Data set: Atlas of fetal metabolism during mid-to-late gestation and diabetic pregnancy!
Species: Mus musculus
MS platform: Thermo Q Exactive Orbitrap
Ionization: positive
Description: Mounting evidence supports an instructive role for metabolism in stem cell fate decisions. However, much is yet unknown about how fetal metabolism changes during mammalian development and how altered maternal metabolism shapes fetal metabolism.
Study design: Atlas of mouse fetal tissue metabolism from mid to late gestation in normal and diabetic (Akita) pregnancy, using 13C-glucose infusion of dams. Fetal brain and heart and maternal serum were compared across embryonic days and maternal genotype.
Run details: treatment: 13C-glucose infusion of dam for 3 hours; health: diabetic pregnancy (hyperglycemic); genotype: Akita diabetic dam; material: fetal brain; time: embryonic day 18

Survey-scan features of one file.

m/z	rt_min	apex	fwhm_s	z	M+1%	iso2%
238.091	8.21	5.0e4	31	-	-	-
284.052	8.21	3.6e4	19	-	-	-
101.035	8.21	2.9e4	15	-	-	-
156.055	8.21	2.6e4	16	-	-	-
511.095	8.26	1.2e5	19	-	-	-
212.083	8.26	1.2e5	19	-	-	-
306.057	8.26	1.1e5	16	-	-	-
212.014	8.26	9.5e4	31	-	-	-
302.062	8.26	9.1e4	22	-	-	-
306.092	8.26	3.7e4	28	-	-	-
320.073	8.26	3.6e4	16	-	-	-
309.068	8.26	3.3e4	12	-	-	-
118.075	8.26	2.4e4	16	-	-	-
74.097	8.26	1.4e4	43	-	-	-
356.086	8.31	1.9e5	25	1	16	-
282.117	8.31	1.8e5	22	-	-	-
310.112	8.31	1.2e5	22	1	20	-
431.071	8.31	1.1e5	19	-	-	-
360.149	8.31	1.1e5	46	-	-	-
112.051	8.31	8.3e4	19	-	-	-
193.057	8.31	6.0e4	16	-	-	-
207.097	8.31	5.2e4	25	-	-	-
307.061	8.31	3.9e4	16	-	-	-
270.099	8.31	3.9e4	22	-	-	-
470.142	8.31	3.9e4	22	-	-	-
359.096	8.31	3.8e4	19	-	-	-
360.059	8.31	3.5e4	13	-	-	-
308.064	8.31	3.3e4	13	-	-	-
560.077	8.31	3.2e4	16	-	-	-
345.139	8.31	2.9e4	16	-	-	-
264.039	8.31	2.6e4	19	-	-	-
101.071	8.31	2.5e4	190	-	-	-
276.118	8.36	1.7e5	22	1	25	-
365.104	8.36	3.6e4	25	-	-	-
164.055	8.36	3.1e4	19	-	-	-
249.063	8.36	2.8e4	19	-	-	-
205.081	8.42	9.5e4	22	-	-	-
340.026	8.42	6.0e4	34	-	-	-
395.108	8.42	5.0e4	16	-	-	-
383.216	8.42	4.9e4	212	-	-	-
347.024	8.42	4.6e4	12	-	-	-
146.980	8.42	4.2e4	215	-	-	-
508.107	8.42	3.6e4	16	-	-	-
442.184	8.42	3.2e4	16	-	-	-
280.102	8.42	3.0e4	16	-	-	-
276.083	8.42	2.7e4	19	-	-	-
147.030	8.42	1.5e4	19	-	-	-
342.068	8.47	1.9e5	16	-	-	-
450.017	8.47	1.6e5	19	-	-	-
611.097	8.47	1.4e5	16	1	37	25
630.069	8.47	9.2e4	16	-	-	-
260.052	8.47	6.5e4	19	-	-	-
423.129	8.47	6.0e4	16	-	-	-
639.070	8.47	6.0e4	12	-	-	-
349.116	8.47	5.3e4	65	-	-	-
614.107	8.47	4.4e4	16	-	-	-
172.071	8.47	3.6e4	28	-	-	-
422.034	8.47	3.6e4	16	-	-	-
332.155	8.47	3.3e4	16	-	-	-
752.070	8.47	3.1e4	13	-	-	-
347.166	8.47	2.4e4	16	-	-	-
173.080	8.47	2.3e4	181	-	-	-
292.102	8.47	2.3e4	13	-	-	-
97.028	8.47	2.0e4	22	-	-	-
434.333	8.47	1.6e4	13	-	-	-
615.152	8.52	1.5e5	19	1	24	-
491.031	8.52	1.4e5	22	1	28	-
855.063	8.52	1.2e5	12	-	-	-
180.086	8.52	1.1e5	22	-	-	-
255.063	8.52	1.0e5	19	-	-	-
184.106	8.52	7.4e4	25	-	-	-
428.065	8.52	4.5e4	22	-	-	-
506.012	8.52	4.3e4	22	-	-	-
432.048	8.52	4.2e4	22	-	-	-
423.181	8.52	2.5e4	87	-	-	-
365.206	8.52	2.0e4	122	-	-	-
189.113	8.52	1.8e4	123	-	-	-
143.039	8.52	1.7e4	31	-	-	-
143.048	8.52	1.7e4	34	-	-	-
212.011	8.57	1.4e5	16	-	-	-
212.063	8.57	1.4e5	31	-	-	-
749.105	8.57	1.3e5	15	-	-	-
353.061	8.57	1.2e5	15	-	-	-
146.027	8.57	1.1e5	25	-	-	-
591.037	8.57	4.7e4	15	-	-	-
466.060	8.57	4.5e4	15	-	-	-
428.270	8.57	3.7e4	15	-	-	-
468.015	8.57	3.5e4	15	-	-	-
450.003	8.57	3.1e4	19	-	-	-
433.052	8.57	2.8e4	12	-	-	-
277.138	8.57	2.5e4	22	-	-	-
148.033	8.57	2.5e4	22	-	-	-
257.041	8.57	2.1e4	16	-	-	-
318.128	8.57	1.5e4	22	-	-	-
262.102	8.62	1.1e5	31	1	17	-
175.082	8.62	9.8e4	19	-	-	-
401.149	8.62	6.6e4	22	-	-	-
890.123	8.62	5.9e4	16	-	-	-
235.092	8.62	5.0e4	31	-	-	-
212.073	8.62	3.8e4	81	-	-	-
732.051	8.62	3.1e4	19	-	-	-
873.068	8.62	2.4e4	12	-	-	-
142.012	8.62	2.3e4	19	-	-	-
262.068	8.62	2.3e4	12	-	-	-
157.097	8.62	2.2e4	190	-	-	-
245.041	8.62	2.0e4	22	-	-	-
284.078	8.62	1.9e4	15	-	-	-
261.107	8.62	1.6e4	22	-	-	-
385.058	8.62	1.6e4	12	-	-	-
162.112	8.62	1.6e4	28	-	-	-
141.982	8.68	1.9e5	12	-	-	-
241.048	8.68	1.6e5	22	-	-	-
142.044	8.68	1.5e5	34	-	-	-
212.104	8.68	1.3e5	81	-	-	-
142.020	8.68	1.2e5	16	-	-	-
851.090	8.68	1.2e5	15	1	20	-
142.049	8.68	5.8e4	22	-	-	-
271.104	8.68	5.5e4	37	-	-	-
778.596	8.68	4.4e4	12	-	-	-
142.002	8.68	3.5e4	28	-	-	-
422.223	8.68	3.4e4	25	-	-	-
156.024	8.68	3.0e4	50	-	-	-
382.133	8.68	2.9e4	31	-	-	-
469.104	8.68	2.8e4	19	-	-	-
246.048	8.68	2.3e4	22	-	-	-
648.567	8.68	2.3e4	12	-	-	-
561.195	8.68	2.0e4	22	-	-	-
217.081	8.68	1.6e4	50	-	-	-
706.101	8.73	1.9e5	12	-	-	-
220.003	8.73	1.8e5	25	-	-	-
110.071	8.73	1.3e5	56	-	-	-
446.045	8.73	1.1e5	22	-	-	-
143.023	8.73	9.6e4	22	-	-	-
847.119	8.73	8.8e4	12	-	-	-
343.011	8.73	7.7e4	22	-	-	-
466.019	8.73	6.5e4	19	-	-	-
587.065	8.73	5.1e4	16	-	-	-
212.054	8.73	4.7e4	109	-	-	-
157.073	8.73	4.1e4	31	-	-	-
607.038	8.73	3.7e4	12	-	-	-
992.111	8.73	3.6e4	12	-	-	-
449.108	8.73	3.3e4	25	-	-	-
237.195	8.73	3.1e4	577	-	-	-
179.982	8.73	3.0e4	37	-	-	-
380.157	8.73	2.3e4	28	-	-	-
312.131	8.73	2.2e4	12	-	-	-
323.180	8.73	2.0e4	12	-	-	-
262.025	8.73	2.0e4	19	-	-	-
278.098	8.73	1.9e4	22	-	-	-
165.113	8.73	1.9e4	133	-	-	-
117.070	8.73	1.7e4	37	-	-	-
284.041	8.73	1.5e4	19	-	-	-
183.101	8.73	1.3e4	19	-	-	-
142.070	8.78	2.0e5	22	-	-	-
305.026	8.78	1.8e5	25	-	-	-
141.980	8.78	1.6e5	25	-	-	-
142.034	8.78	5.5e4	25	-	-	-
319.160	8.78	4.9e4	16	-	-	-
494.131	8.78	4.9e4	19	-	-	-
205.034	8.78	4.5e4	37	-	-	-
146.165	8.78	4.4e4	16	-	-	-
304.160	8.78	3.9e4	19	-	-	-
232.140	8.78	3.7e4	16	-	-	-
290.145	8.78	3.4e4	12	-	-	-
156.097	8.78	3.4e4	46	-	-	-
156.128	8.78	3.0e4	47	-	-	-
262.138	8.78	2.7e4	22	-	-	-
248.169	8.78	2.7e4	139	-	-	-
156.083	8.78	2.3e4	28	-	-	-
205.022	8.78	2.3e4	19	-	-	-
245.089	8.78	2.3e4	19	-	-	-
315.185	8.78	2.2e4	12	-	-	-
209.059	8.78	2.1e4	25	-	-	-
431.090	8.78	2.0e4	19	-	-	-
310.168	8.78	1.9e4	12	-	-	-
191.138	8.78	1.6e4	16	-	-	-
349.053	8.83	1.8e5	19	1	11	-
212.174	8.83	1.2e5	34	-	-	-
233.149	8.83	1.0e5	16	-	-	-
142.031	8.83	8.6e4	22	-	-	-
188.175	8.83	8.4e4	138	-	-	-
519.177	8.83	7.1e4	47	1	25	-
219.133	8.83	5.1e4	16	-	-	-
212.051	8.83	4.5e4	65	-	-	-
156.055	8.83	3.9e4	47	-	-	-
490.072	8.83	3.2e4	19	-	-	-
137.045	8.83	2.9e4	22	-	-	-
327.007	8.83	2.9e4	119	-	-	-
364.092	8.83	2.7e4	16	-	-	-
305.108	8.83	2.5e4	22	-	-	-
559.156	8.83	2.2e4	59	-	-	-
144.101	8.83	1.8e4	47	-	-	-
156.102	8.83	1.6e4	110	-	-	-
461.197	8.83	1.6e4	13	-	-	-
277.095	8.88	8.0e4	28	-	-	-
663.058	8.88	7.3e4	12	-	-	-
247.139	8.88	5.2e4	15	-	-	-
545.985	8.88	4.1e4	12	-	-	-
184.057	8.88	2.5e4	31	-	-	-
195.122	8.88	2.1e4	59	-	-	-
335.072	8.93	1.3e5	22	-	-	-
639.122	8.93	9.6e4	22	1	25	-
221.076	8.93	7.3e4	28	-	-	-
248.087	8.93	6.4e4	25	-	-	-
465.076	8.93	5.7e4	15	-	-	-
422.977	8.93	5.5e4	16	-	-	-
476.091	8.93	2.8e4	12	-	-	-
403.003	8.93	2.7e4	12	-	-	-
470.142	8.93	1.2e4	28	-	-	-
233.112	8.99	9.5e4	19	-	-	-
522.201	8.99	7.0e4	28	1	31	-
618.448	8.99	6.9e4	37	-	-	-
88.112	8.99	5.7e4	22	-	-	-
212.111	8.99	5.6e4	37	-	-	-
543.073	8.99	5.4e4	19	-	-	-
308.108	8.99	3.8e4	37	-	-	-
308.028	8.99	3.6e4	28	-	-	-
122.081	8.99	2.8e4	123	-	-	-
549.620	8.99	2.6e4	37	-	-	-
284.133	8.99	2.0e4	28	-	-	-
291.111	8.99	2.0e4	34	-	-	-
346.040	8.99	1.5e4	22	-	-	-
452.320	8.99	1.3e4	28	-	-	-
706.081	9.03	1.2e5	34	-	-	-
205.081	9.03	1.1e5	18	-	-	-
618.322	9.03	1.1e5	37	-	-	-
184.008	9.03	1.1e5	28	-	-	-
389.130	9.03	1.0e5	22	-	-	-
588.085	9.03	1.0e5	15	-	-	-
705.938	9.03	8.0e4	28	-	-	-
299.969	9.03	4.5e4	22	-	-	-
379.935	9.03	4.4e4	22	-	-	-
705.795	9.03	4.3e4	25	-	-	-
459.900	9.03	3.5e4	12	-	-	-
203.130	9.03	3.5e4	22	-	-	-
261.984	9.03	3.4e4	18	-	-	-
198.125	9.03	3.2e4	9	-	-	-
196.080	9.03	3.1e4	109	-	-	-
720.220	9.03	2.7e4	22	-	-	-
212.068	9.03	2.7e4	75	-	-	-
304.078	9.03	2.5e4	22	-	-	-
329.155	9.03	2.4e4	22	-	-	-
244.117	9.03	2.4e4	69	-	-	-
216.062	9.03	2.0e4	22	-	-	-
84.044	9.03	1.8e4	59	-	-	-
213.015	9.03	1.8e4	75	-	-	-
136.051	9.03	1.8e4	12	-	-	-
233.058	9.03	1.7e4	40	-	-	-
432.236	9.03	1.6e4	164	-	-	-
152.073	9.03	1.6e4	28	-	-	-
210.061	9.03	1.6e4	40	-	-	-
171.053	9.03	1.5e4	28	-	-	-
190.118	9.03	1.5e4	12	-	-	-
76.021	9.03	1.5e4	16	-	-	-
618.197	9.09	1.7e5	34	-	-	-
194.117	9.09	1.1e5	410	-	-	-
213.094	9.09	1.1e5	134	-	-	-
706.224	9.09	1.0e5	37	-	-	-
706.367	9.09	9.4e4	34	-	-	-
285.120	9.09	9.2e4	22	-	-	-
617.696	9.09	7.3e4	47	-	-	-
98.984	9.09	6.8e4	12	-	-	-
706.510	9.09	5.8e4	25	-	-	-
562.153	9.09	5.1e4	18	-	-	-
207.005	9.09	5.0e4	18	-	-	-
109.028	9.09	4.6e4	18	-	-	-
386.145	9.09	4.4e4	15	-	-	-
181.070	9.09	4.4e4	15	-	-	-
158.081	9.09	4.3e4	190	-	-	-
256.927	9.09	4.3e4	22	-	-	-
545.042	9.09	4.0e4	12	-	-	-
330.073	9.09	3.7e4	31	-	-	-
307.946	9.09	3.6e4	31	-	-	-
336.893	9.09	3.3e4	19	-	-	-
179.048	9.09	3.1e4	34	-	-	-
469.048	9.09	3.0e4	18	-	-	-
168.068	9.09	2.9e4	132	-	-	-
140.010	9.09	2.9e4	12	-	-	-
249.046	9.09	2.8e4	18	-	-	-
333.085	9.09	2.7e4	50	-	-	-
116.011	9.09	2.7e4	18	-	-	-
246.133	9.09	2.6e4	171	-	-	-
247.047	9.09	2.5e4	22	-	-	-
309.014	9.09	2.3e4	16	-	-	-
311.099	9.09	2.3e4	68	-	-	-
285.092	9.09	2.1e4	28	-	-	-
457.924	9.09	2.1e4	18	-	-	-
496.969	9.09	2.1e4	19	-	-	-
349.073	9.09	2.1e4	40	-	-	-
191.110	9.09	1.9e4	233	-	-	-
823.425	9.09	1.8e4	25	2	158	-
353.919	9.09	1.8e4	16	-	-	-
405.064	9.09	1.7e4	15	-	-	-
109.076	9.14	1.3e5	25	-	-	-
279.066	9.14	5.2e4	28	-	-	-
203.062	9.14	4.7e4	18	-	-	-
176.961	9.14	4.4e4	34	-	-	-
225.015	9.14	3.7e4	22	-	-	-
198.076	9.14	3.6e4	15	-	-	-
414.883	9.14	3.5e4	22	-	-	-
246.036	9.14	3.4e4	18	-	-	-
304.059	9.14	3.2e4	18	-	-	-
193.988	9.14	2.6e4	25	-	-	-
142.086	9.14	2.4e4	326	-	-	-
707.095	9.14	2.4e4	15	-	-	-
279.685	9.14	2.2e4	18	-	-	-
146.081	9.14	2.2e4	320	-	-	-
203.091	9.14	2.0e4	12	-	-	-
152.070	9.14	2.0e4	28	-	-	-
301.070	9.14	1.9e4	28	-	-	-
203.040	9.14	1.9e4	15	-	-	-
289.113	9.14	1.8e4	40	-	-	-
512.946	9.14	1.8e4	19	-	-	-
302.070	9.14	1.7e4	22	-	-	-
289.038	9.14	1.6e4	19	-	-	-
89.071	9.14	1.6e4	91	-	-	-
182.081	9.14	1.5e4	18	-	-	-
76.021	9.14	1.5e4	15	-	-	-
150.058	9.14	1.4e4	53	-	-	-
273.953	9.14	1.4e4	16	-	-	-
212.129	9.19	1.8e5	72	-	-	-
617.821	9.19	1.6e5	34	-	-	-
212.105	9.19	1.5e5	94	-	-	-
219.005	9.19	1.3e5	19	1	23	25
212.179	9.19	8.9e4	37	-	-	-
184.102	9.19	8.4e4	40	-	-	-
237.015	9.19	8.2e4	19	-	-	-
432.065	9.19	6.9e4	12	-	-	-
264.046	9.19	6.4e4	19	-	-	-
212.136	9.19	6.2e4	78	-	-	-
267.056	9.19	5.2e4	19	-	-	-
618.573	9.19	4.6e4	31	-	-	-
276.046	9.19	4.3e4	19	-	-	-
706.654	9.19	3.8e4	28	-	-	-
310.111	9.19	3.8e4	22	-	-	-
282.099	9.19	3.7e4	28	-	-	-
280.069	9.19	3.7e4	25	-	-	-
298.992	9.19	3.5e4	22	-	-	-
549.397	9.19	3.0e4	34	-	-	-
276.073	9.19	2.9e4	25	-	-	-
255.025	9.19	2.7e4	12	-	-	-
308.105	9.19	2.6e4	40	-	-	-
286.028	9.19	2.5e4	19	-	-	-
265.050	9.19	2.3e4	16	-	-	-
281.029	9.19	2.2e4	12	-	-	-
311.115	9.19	2.2e4	12	-	-	-
398.992	9.19	2.2e4	25	-	-	-
521.065	9.19	2.2e4	12	-	-	-
222.015	9.19	2.2e4	12	-	-	-
110.079	9.19	2.1e4	25	-	-	-
171.005	9.19	2.0e4	12	-	-	-
166.086	9.19	1.9e4	59	-	-	-
312.119	9.19	1.8e4	12	-	-	-
313.028	9.24	1.1e5	19	1	32	24
308.074	9.24	1.0e5	25	1	32	-
291.046	9.24	8.0e4	19	1	31	-
353.133	9.24	7.1e4	19	-	-	-
226.055	9.24	5.7e4	41	-	-	-
228.122	9.24	5.1e4	88	-	-	-
290.063	9.24	4.1e4	19	-	-	-
346.123	9.24	3.7e4	28	-	-	-
277.049	9.24	3.5e4	19	-	-	-
261.120	9.24	3.2e4	44	-	-	-
316.078	9.24	2.7e4	13	-	-	-
329.004	9.24	2.3e4	298	-	-	-
823.593	9.24	2.3e4	34	-	-	-
143.081	9.24	2.2e4	287	-	-	-
250.037	9.24	2.1e4	22	-	-	-
346.088	9.24	1.9e4	13	-	-	-
332.052	9.24	1.8e4	25	-	-	-
139.050	9.24	1.4e4	296	-	-	-
226.107	9.24	1.3e4	53	-	-	-
231.010	9.29	9.3e4	22	-	-	-
303.046	9.29	5.3e4	22	-	-	-
321.057	9.29	3.0e4	19	-	-	-
347.166	9.29	2.1e4	13	-	-	-
198.943	9.29	1.7e4	13	-	-	-
394.188	9.29	1.6e4	78	-	-	-
301.016	9.29	1.3e4	16	-	-	-
212.059	9.34	2.0e5	62	1	8	-
212.125	9.34	1.1e5	13	-	-	-
333.058	9.34	4.7e4	19	-	-	-
665.037	9.34	3.7e4	13	-	-	-
240.924	9.34	2.6e4	22	-	-	-
549.509	9.34	2.5e4	40	-	-	-
246.984	9.34	2.4e4	19	-	-	-
198.027	9.34	2.3e4	13	-	-	-
319.160	9.34	2.2e4	13	-	-	-
161.128	9.34	1.9e4	19	-	-	-
104.059	9.34	1.7e4	53	-	-	-
144.102	9.34	1.4e4	25	-	-	-
586.093	9.40	1.7e5	19	-	-	-
587.097	9.40	1.5e5	19	1	44	26
337.170	9.40	1.4e5	19	1	24	16
309.164	9.40	1.1e5	25	1	27	17
590.107	9.40	9.5e4	19	-	-	-
589.042	9.40	6.0e4	13	1	42	-
205.118	9.40	4.9e4	19	-	-	-
343.191	9.40	4.3e4	19	-	-	-
316.031	9.40	3.3e4	16	-	-	-
